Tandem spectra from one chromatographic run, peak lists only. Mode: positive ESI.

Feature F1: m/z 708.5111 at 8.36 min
Mass | 607.388 | 551.324 | 495.261 | 663.453 | 608.388 | 664.454 | 552.332 | 609.397 | 496.266 | 439.196 | 553.328 | 665.461 | 497.271 | 186.964 | 365.127 | 184.862 | 705.416 | 209.050 | 451.212 | 669.436 | 554.338 | 353.161 | 377.001
rel. int. | 999 | 915 | 816 | 794 | 496 | 427 | 383 | 213 | 177 | 123 | 93 | 69 | 66 | 55 | 53 | 50 | 44 | 40 | 40 | 37 | 34 | 33 | 33

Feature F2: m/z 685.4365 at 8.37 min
Mass | 685.436
rel. int. | 999

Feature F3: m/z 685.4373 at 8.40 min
Mass | 685.437
rel. int. | 999

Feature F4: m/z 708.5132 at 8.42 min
Mass | 607.390 | 551.323 | 663.456 | 495.261 | 552.329 | 608.393 | 664.456 | 496.265 | 439.197 | 665.461 | 609.395 | 553.331 | 440.196 | 705.381 | 497.262 | 705.509 | 610.394 | 509.288
rel. int. | 999 | 951 | 780 | 626 | 442 | 390 | 382 | 289 | 182 | 152 | 131 | 79 | 42 | 42 | 39 | 37 | 32 | 31

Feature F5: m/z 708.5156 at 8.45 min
Mass | 607.392 | 551.327 | 663.456 | 495.261 | 608.392 | 664.460 | 552.326 | 496.260 | 439.201 | 609.396 | 665.460 | 497.268 | 553.326 | 440.206 | 519.255 | 610.411 | 407.190 | 461.317
rel. int. | 999 | 847 | 837 | 679 | 549 | 310 | 309 | 131 | 107 | 91 | 83 | 55 | 48 | 44 | 35 | 34 | 31 | 30

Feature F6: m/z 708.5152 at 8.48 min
Mass | 551.327 | 607.394 | 495.263 | 663.457 | 608.398 | 552.329 | 664.456 | 496.265 | 439.200 | 609.398 | 665.464 | 553.330 | 497.268 | 708.520 | 211.068
rel. int. | 999 | 734 | 649 | 606 | 357 | 347 | 304 | 128 | 121 | 95 | 88 | 61 | 45 | 35 | 28

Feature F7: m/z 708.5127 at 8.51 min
Mass | 551.327 | 607.390 | 663.456 | 495.260 | 664.457 | 608.392 | 552.329 | 439.196 | 496.262 | 609.396 | 553.334 | 708.508 | 440.198 | 186.965 | 237.092 | 497.262 | 610.404 | 495.201 | 191.042
rel. int. | 999 | 898 | 686 | 632 | 375 | 348 | 285 | 190 | 173 | 118 | 77 | 73 | 59 | 49 | 45 | 37 | 36 | 31 | 30

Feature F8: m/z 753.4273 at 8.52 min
Mass | 685.438 | 686.438 | 88.066 | 687.440 | 607.394 | 663.451 | 551.323 | 495.264 | 688.447 | 664.446 | 751.631 | 90.932
rel. int. | 999 | 359 | 169 | 115 | 23 | 21 | 18 | 18 | 16 | 14 | 13 | 12

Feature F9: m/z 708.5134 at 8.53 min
Mass | 607.391 | 551.327 | 663.455 | 495.260 | 608.393 | 552.327 | 664.457 | 496.263 | 439.196 | 609.401 | 553.337 | 664.517 | 665.466 | 708.509 | 440.206 | 610.414 | 705.377 | 186.961 | 607.323
rel. int. | 999 | 865 | 808 | 712 | 378 | 353 | 334 | 226 | 137 | 93 | 70 | 60 | 60 | 57 | 51 | 37 | 28 | 28 | 27

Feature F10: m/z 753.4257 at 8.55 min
Mass | 685.438 | 686.443 | 88.065 | 687.442 | 94.021 | 663.457 | 104.951 | 688.447 | 750.531 | 751.265 | 703.441
rel. int. | 999 | 360 | 171 | 84 | 22 | 18 | 16 | 15 | 15 | 15 | 14

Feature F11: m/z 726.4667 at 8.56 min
Mass | 685.440 | 686.443 | 687.446 | 688.449 | 703.450
rel. int. | 999 | 456 | 110 | 14 | 11

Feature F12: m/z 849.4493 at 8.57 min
Mass | 685.438 | 686.442 | 687.446 | 186.967 | 104.952 | 688.456 | 102.970 | 115.035 | 642.427 | 699.489 | 189.026 | 184.141
rel. int. | 999 | 479 | 106 | 53 | 32 | 24 | 15 | 11 | 11 | 11 | 10 | 10

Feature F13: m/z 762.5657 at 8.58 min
Mass | 685.437 | 100.069 | 102.085 | 686.447 | 760.503 | 551.332 | 663.463 | 495.260 | 762.565 | 607.395 | 83.038 | 103.087 | 265.127 | 519.268 | 552.339 | 268.982 | 102.968 | 311.146 | 685.259 | 687.455
rel. int. | 999 | 389 | 247 | 64 | 63 | 48 | 37 | 35 | 31 | 26 | 24 | 22 | 19 | 15 | 14 | 14 | 13 | 13 | 13 | 12

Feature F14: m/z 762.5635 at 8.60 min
Mass | 685.438 | 100.068 | 102.084 | 760.496 | 686.444 | 551.324 | 607.388 | 663.455 | 664.460 | 104.951 | 762.570 | 495.257 | 101.073 | 83.039 | 101.028 | 608.400 | 413.203 | 497.269 | 553.336 | 123.005 | 255.098 | 441.232 | 703.459
rel. int. | 999 | 404 | 391 | 82 | 82 | 74 | 65 | 61 | 51 | 46 | 38 | 33 | 32 | 31 | 31 | 29 | 28 | 24 | 24 | 21 | 21 | 21 | 21

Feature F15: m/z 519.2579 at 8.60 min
Mass | 519.258 | 517.378 | 517.466 | 444.377 | 517.273 | 197.053 | 249.085 | 209.061 | 320.244 | 155.033 | 351.198 | 439.187 | 352.205
rel. int. | 999 | 50 | 32 | 29 | 29 | 26 | 25 | 21 | 19 | 19 | 19 | 18 | 18

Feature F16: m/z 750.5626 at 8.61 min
Mass | 685.439 | 88.066 | 686.448 | 86.050 | 607.403 | 181.055 | 587.544 | 87.046 | 204.896 | 363.164 | 211.069
rel. int. | 999 | 381 | 290 | 109 | 73 | 71 | 71 | 59 | 55 | 55 | 54

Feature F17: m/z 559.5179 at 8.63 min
Mass | 559.517 | 104.951 | 186.968 | 557.501 | 137.023 | 519.254 | 501.361 | 277.121 | 351.165 | 197.051 | 217.022 | 209.062 | 365.219 | 235.108 | 64.926 | 195.074 | 311.168
rel. int. | 999 | 15 | 14 | 14 | 11 | 11 | 10 | 10 | 9 | 9 | 9 | 9 | 9 | 9 | 9 | 9 | 9

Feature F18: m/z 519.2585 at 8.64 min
Mass | 519.258 | 517.370 | 517.289 | 436.972 | 437.188 | 184.860 | 459.350 | 517.459 | 365.178
rel. int. | 999 | 59 | 30 | 28 | 24 | 22 | 19 | 18 | 17

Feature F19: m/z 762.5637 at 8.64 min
Mass | 685.439 | 102.084 | 100.068 | 760.492 | 686.437 | 104.950 | 607.390 | 663.459 | 123.004 | 101.073 | 185.960 | 193.056 | 551.325 | 186.966 | 137.023 | 188.989 | 559.512 | 323.131 | 439.188
rel. int. | 999 | 649 | 280 | 169 | 131 | 100 | 80 | 72 | 68 | 55 | 55 | 54 | 52 | 51 | 49 | 47 | 47 | 46 | 44

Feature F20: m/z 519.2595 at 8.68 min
Mass | 519.258 | 517.377 | 437.209 | 197.053 | 255.095 | 137.022 | 123.079 | 516.441 | 517.286 | 249.088 | 337.110 | 460.337 | 365.149 | 249.162 | 253.081
rel. int. | 999 | 50 | 34 | 25 | 25 | 24 | 23 | 23 | 22 | 22 | 21 | 21 | 21 | 20 | 20

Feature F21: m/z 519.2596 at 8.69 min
Mass | 519.258 | 517.356 | 255.102 | 104.952 | 517.467 | 437.209 | 293.121 | 217.059 | 437.179 | 461.236 | 517.246 | 337.183 | 253.125 | 335.172 | 337.152
rel. int. | 999 | 56 | 40 | 37 | 36 | 36 | 35 | 33 | 29 | 25 | 23 | 22 | 21 | 21 | 19

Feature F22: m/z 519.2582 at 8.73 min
Mass | 519.257 | 517.362 | 104.950 | 132.949 | 437.193 | 461.309 | 445.385 | 123.004 | 349.184 | 251.102 | 391.202 | 516.445 | 121.028 | 429.366 | 459.337 | 237.090 | 321.120
rel. int. | 999 | 61 | 26 | 25 | 24 | 22 | 21 | 21 | 19 | 19 | 19 | 17 | 17 | 17 | 17 | 17 | 16

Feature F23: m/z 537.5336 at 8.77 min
Mass | 282.260 | 299.290 | 281.278 | 283.263 | 251.105 | 535.392 | 535.303 | 181.053 | 311.274 | 300.292 | 237.088 | 461.320 | 267.122 | 123.001 | 189.020 | 207.077 | 307.130 | 191.035 | 277.122 | 281.117 | 321.154 | 177.056 | 179.037 | 319.209
rel. int. | 999 | 112 | 108 | 72 | 55 | 44 | 43 | 39 | 36 | 35 | 33 | 32 | 31 | 31 | 30 | 29 | 28 | 27 | 27 | 27 | 27 | 26 | 25 | 25

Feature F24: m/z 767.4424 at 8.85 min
Mass | 685.438 | 686.439 | 102.084 | 211.075 | 765.426 | 687.438 | 197.051 | 221.098 | 104.949 | 703.437 | 422.289 | 311.135 | 333.150 | 765.708 | 281.121 | 411.228 | 437.188
rel. int. | 999 | 444 | 246 | 57 | 47 | 45 | 44 | 44 | 39 | 38 | 35 | 34 | 34 | 34 | 31 | 31 | 29

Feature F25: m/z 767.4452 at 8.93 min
Mass | 685.440 | 686.441 | 102.085 | 765.427 | 687.445 | 765.520 | 103.086 | 237.085 | 179.037 | 357.077 | 139.036 | 137.024 | 437.205 | 453.259
rel. int. | 999 | 420 | 270 | 100 | 90 | 48 | 37 | 36 | 35 | 35 | 34 | 34 | 34 | 33

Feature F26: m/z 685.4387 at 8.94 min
Mass | 685.438
rel. int. | 999

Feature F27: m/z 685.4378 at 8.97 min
Mass | 685.438
rel. int. | 999

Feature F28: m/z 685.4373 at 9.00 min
Mass | 685.437
rel. int. | 999

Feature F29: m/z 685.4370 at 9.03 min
Mass | 685.438
rel. int. | 999

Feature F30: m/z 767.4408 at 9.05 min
Mass | 685.436 | 686.442 | 102.085 | 687.437 | 186.967 | 337.179 | 519.253 | 765.441 | 455.284 | 196.955 | 107.927 | 586.284 | 181.052 | 309.113 | 479.252
rel. int. | 999 | 533 | 118 | 114 | 45 | 41 | 40 | 39 | 32 | 31 | 31 | 30 | 29 | 29 | 29

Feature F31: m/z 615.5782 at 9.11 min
Mass | 615.581 | 104.949 | 186.968 | 123.002 | 613.346 | 271.951 | 184.861 | 266.875 | 613.573 | 190.999 | 207.077 | 239.107 | 232.908 | 613.410 | 235.111 | 296.133 | 381.176 | 351.104
rel. int. | 999 | 40 | 36 | 27 | 27 | 19 | 16 | 16 | 16 | 15 | 14 | 14 | 13 | 13 | 12 | 12 | 12 | 12

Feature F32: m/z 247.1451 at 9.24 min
Mass | 124.047 | 148.053 | 107.017 | 165.081 | 125.050 | 107.924 | 149.055 | 80.899 | 230.118 | 83.016 | 104.949
rel. int. | 999 | 342 | 111 | 97 | 90 | 54 | 48 | 35 | 34 | 32 | 30

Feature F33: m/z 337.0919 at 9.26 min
Mass | 337.091 | 184.859 | 104.948 | 107.018 | 189.086 | 172.952 | 148.051 | 230.116 | 140.922 | 277.131 | 186.967 | 147.054 | 80.900 | 253.107 | 254.961 | 82.897
rel. int. | 999 | 729 | 653 | 560 | 473 | 372 | 351 | 293 | 277 | 267 | 235 | 219 | 203 | 190 | 177 | 174

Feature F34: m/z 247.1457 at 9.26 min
Mass | 124.048 | 148.052 | 165.084 | 125.051 | 107.018 | 184.858 | 107.926 | 149.058 | 80.900 | 104.950
rel. int. | 999 | 228 | 110 | 82 | 51 | 48 | 46 | 41 | 37 | 26

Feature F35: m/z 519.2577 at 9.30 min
Mass | 519.259 | 184.860 | 242.825 | 82.898 | 140.870 | 107.926 | 80.900 | 196.835 | 185.862 | 244.824 | 225.858 | 302.788
rel. int. | 999 | 124 | 55 | 26 | 23 | 22 | 21 | 16 | 15 | 14 | 13 | 13

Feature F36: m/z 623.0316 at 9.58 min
Mass | 623.033 | 540.003 | 477.984 | 558.014 | 475.985 | 455.982 | 393.962 | 415.964 | 541.006 | 413.969 | 331.938 | 351.948 | 478.983 | 373.953 | 457.972
rel. int. | 999 | 793 | 310 | 236 | 139 | 126 | 114 | 101 | 83 | 76 | 70 | 65 | 47 | 37 | 36

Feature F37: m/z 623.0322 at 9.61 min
Mass | 623.032 | 540.003 | 558.014 | 477.985 | 475.990 | 455.979 | 413.969 | 393.962 | 415.965 | 541.005 | 331.940 | 351.949
rel. int. | 999 | 714 | 241 | 241 | 142 | 104 | 94 | 90 | 90 | 80 | 61 | 46

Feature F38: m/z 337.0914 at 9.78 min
Mass | 292.968 | 215.960 | 197.948 | 98.932 | 101.907 | 274.957 | 134.960 | 116.946 | 252.952 | 179.934 | 337.089 | 155.949 | 152.974 | 194.974 | 250.955 | 119.922 | 293.972 | 278.956 | 256.948 | 196.969 | 218.951 | 296.960 | 110.029 | 310.979 | 270.964 | 137.937 | 232.940 | 216.960 | 275.964 | 198.966 | 176.961 | 200.936 | 236.960 | 200.991 | 234.936 | 257.956
rel. int. | 999 | 849 | 661 | 505 | 350 | 335 | 321 | 304 | 266 | 222 | 192 | 162 | 156 | 151 | 125 | 110 | 110 | 90 | 90 | 89 | 86 | 82 | 81 | 81 | 80 | 73 | 73 | 72 | 67 | 64 | 64 | 58 | 50 | 49 | 48 | 42

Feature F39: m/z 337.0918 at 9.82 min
Mass | 292.970 | 215.961 | 197.948 | 98.931 | 134.960 | 116.946 | 252.952 | 179.934 | 101.906 | 274.960 | 194.975 | 152.973 | 337.093 | 256.946 | 119.920 | 155.948 | 137.934 | 196.970 | 250.954 | 293.971 | 200.934 | 232.940 | 194.917 | 199.943 | 217.954 | 218.952 | 212.985 | 275.967 | 236.962 | 216.924 | 310.982 | 110.029 | 181.927 | 270.958 | 129.063 | 198.955
rel. int. | 999 | 940 | 724 | 311 | 280 | 272 | 234 | 233 | 229 | 223 | 210 | 178 | 171 | 149 | 132 | 120 | 114 | 111 | 104 | 92 | 83 | 82 | 80 | 78 | 65 | 65 | 63 | 63 | 61 | 59 | 56 | 55 | 54 | 54 | 52 | 47

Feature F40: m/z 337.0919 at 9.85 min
Mass | 215.960 | 292.970 | 197.949 | 98.931 | 137.936 | 179.935 | 116.946 | 101.907 | 134.959 | 274.956 | 152.974 | 252.951 | 119.919 | 194.973 | 236.960 | 337.093 | 256.945 | 155.950 | 257.957 | 214.987 | 275.967 | 212.984 | 216.960 | 200.939 | 218.952 | 182.925 | 198.960 | 196.974 | 212.930 | 102.925 | 296.961 | 199.944 | 147.076 | 275.004 | 234.937 | 182.977
rel. int. | 999 | 744 | 688 | 297 | 204 | 202 | 196 | 186 | 184 | 162 | 149 | 148 | 136 | 112 | 104 | 103 | 86 | 83 | 68 | 67 | 66 | 65 | 63 | 53 | 53 | 50 | 49 | 48 | 44 | 42 | 41 | 40 | 34 | 34 | 34 | 34

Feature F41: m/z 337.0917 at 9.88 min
Mass | 215.960 | 197.948 | 292.969 | 101.907 | 179.935 | 116.946 | 119.921 | 274.957 | 137.934 | 98.931 | 134.960 | 337.096 | 194.975 | 200.935 | 217.958 | 257.957 | 196.973 | 216.977 | 200.989 | 250.955 | 252.947 | 152.973 | 155.949 | 256.942 | 233.046 | 214.986 | 198.949 | 208.943 | 129.062 | 212.985 | 110.030 | 199.941 | 293.980 | 236.959 | 310.975 | 173.959
rel. int. | 999 | 648 | 452 | 300 | 282 | 224 | 191 | 177 | 175 | 170 | 169 | 162 | 117 | 98 | 88 | 88 | 75 | 72 | 69 | 69 | 65 | 64 | 63 | 62 | 62 | 57 | 54 | 53 | 51 | 46 | 44 | 43 | 41 | 41 | 38 | 38

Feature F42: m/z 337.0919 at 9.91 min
Mass | 215.960 | 197.947 | 292.968 | 101.907 | 179.936 | 116.945 | 98.931 | 274.958 | 119.921 | 155.948 | 337.092 | 134.959 | 196.967 | 194.973 | 250.952 | 212.986 | 137.935 | 110.030 | 198.959 | 252.949 | 216.955 | 214.985 | 200.992 | 293.975 | 256.945 | 257.953 | 200.931 | 152.974 | 176.960 | 275.284 | 236.960 | 270.948 | 182.921 | 275.971 | 150.916 | 172.920
rel. int. | 999 | 768 | 461 | 413 | 234 | 226 | 211 | 193 | 175 | 171 | 159 | 121 | 105 | 104 | 98 | 97 | 85 | 76 | 71 | 69 | 64 | 64 | 60 | 56 | 54 | 50 | 45 | 42 | 42 | 40 | 39 | 39 | 37 | 36 | 35 | 34

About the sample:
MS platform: impact HD
Run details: extract: methanol; setting: growth temperature 28 C; medium: DSMZ medium 830; run type: medium control
Study: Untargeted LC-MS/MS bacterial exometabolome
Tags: Natural products
